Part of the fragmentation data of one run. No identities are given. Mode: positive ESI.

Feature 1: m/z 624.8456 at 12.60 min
BEGIN PEAKS
	90.977|3
	158.966|4
	200.952|4
	216.923|4
	226.952|13
	331.959|3
	393.969|3
	413.978|3
	415.979|3
	455.991|2
	475.993|2
	477.988|6
	540.008|13
	558.016|5
	621.936|2
	622.030|100
	623.035|17
END PEAKS

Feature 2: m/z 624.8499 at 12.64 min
BEGIN PEAKS
	90.977|2
	158.965|6
	216.922|3
	226.952|6
	393.975|3
	413.984|2
	415.975|3
	455.990|3
	475.993|3
	477.988|6
	540.005|11
	558.022|3
	622.030|100
	623.031|21
END PEAKS

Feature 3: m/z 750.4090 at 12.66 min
BEGIN PEAKS
	90.976|6
	123.044|5
	158.963|10
	172.982|7
	223.094|7
	226.954|57
	243.941|9
	290.144|5
	340.962|7
	343.224|12
	362.929|6
	430.917|6
	693.359|6
	709.286|5
	709.383|100
	710.382|77
	711.381|68
	712.393|18
END PEAKS

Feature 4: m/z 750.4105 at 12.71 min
BEGIN PEAKS
	158.964|13
	175.036|4
	205.045|5
	226.953|39
	237.107|3
	243.945|4
	353.026|3
	362.931|5
	709.382|100
	710.386|48
	711.381|50
	712.381|21
	713.386|4
END PEAKS

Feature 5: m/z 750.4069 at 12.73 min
BEGIN PEAKS
	64.976|3
	158.965|11
	207.101|3
	226.952|31
	311.010|4
	343.226|4
	362.929|3
	709.381|100
	710.386|45
	711.378|54
	712.379|15
	713.386|5
END PEAKS

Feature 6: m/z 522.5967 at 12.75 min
BEGIN PEAKS
	90.976|5
	123.046|4
	158.967|7
	179.108|4
	184.981|8
	209.080|3
	216.925|4
	235.132|5
	237.109|3
	293.138|4
	298.340|4
	323.151|3
	387.181|4
	481.289|3
	482.285|4
	520.260|3
	520.384|3
	522.599|100
END PEAKS

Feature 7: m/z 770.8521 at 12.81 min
BEGIN PEAKS
	90.977|6
	158.964|17
	159.041|2
	226.952|100
	227.956|6
	294.938|8
	362.926|22
	430.915|12
END PEAKS

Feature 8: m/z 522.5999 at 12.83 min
BEGIN PEAKS
	162.996|7
	184.980|6
	193.088|7
	209.077|9
	218.920|5
	237.108|9
	319.190|6
	387.248|5
	463.245|5
	465.242|5
	481.245|5
	481.283|18
	519.262|7
	520.271|9
	522.598|100
END PEAKS

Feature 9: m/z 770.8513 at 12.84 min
BEGIN PEAKS
	90.978|11
	158.965|20
	226.952|100
	227.955|5
	228.956|3
	294.939|7
	296.996|2
	362.927|21
	363.930|3
	430.912|12
	498.903|2
END PEAKS

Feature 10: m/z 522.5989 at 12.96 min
BEGIN PEAKS
	90.978|11
	118.971|6
	123.043|6
	153.052|5
	158.965|6
	184.889|6
	184.982|13
	211.097|4
	226.950|6
	251.014|5
	252.967|9
	263.128|4
	298.350|4
	335.183|5
	449.251|5
	482.306|6
	519.322|5
	520.249|4
	522.597|100
END PEAKS

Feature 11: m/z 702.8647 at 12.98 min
BEGIN PEAKS
	90.979|5
	158.964|22
	226.952|100
	227.956|2
	294.943|5
	362.927|14
	430.914|5
	633.509|3
END PEAKS

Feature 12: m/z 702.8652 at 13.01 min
BEGIN PEAKS
	90.977|8
	158.965|23
	195.099|2
	200.954|2
	223.098|3
	226.952|100
	227.954|5
	294.939|2
	362.926|17
	430.910|5
END PEAKS

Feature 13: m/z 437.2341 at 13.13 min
BEGIN PEAKS
	90.977|7
	158.963|5
	182.894|5
	184.890|20
	252.873|7
	371.163|11
	434.255|5
	435.217|7
	437.234|100
END PEAKS

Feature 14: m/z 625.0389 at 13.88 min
BEGIN PEAKS
	393.970|3
	455.989|2
	475.995|2
	477.990|4
	540.007|11
	558.016|3
	622.029|100
	623.032|18
END PEAKS

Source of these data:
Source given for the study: food metagenome
Instrument: maXis
Sample: method: C18 RP-UHPLC maXis positive; extract: methanol; material: peanut powder with amylase
Study: Peanut powders and RUSF
Repository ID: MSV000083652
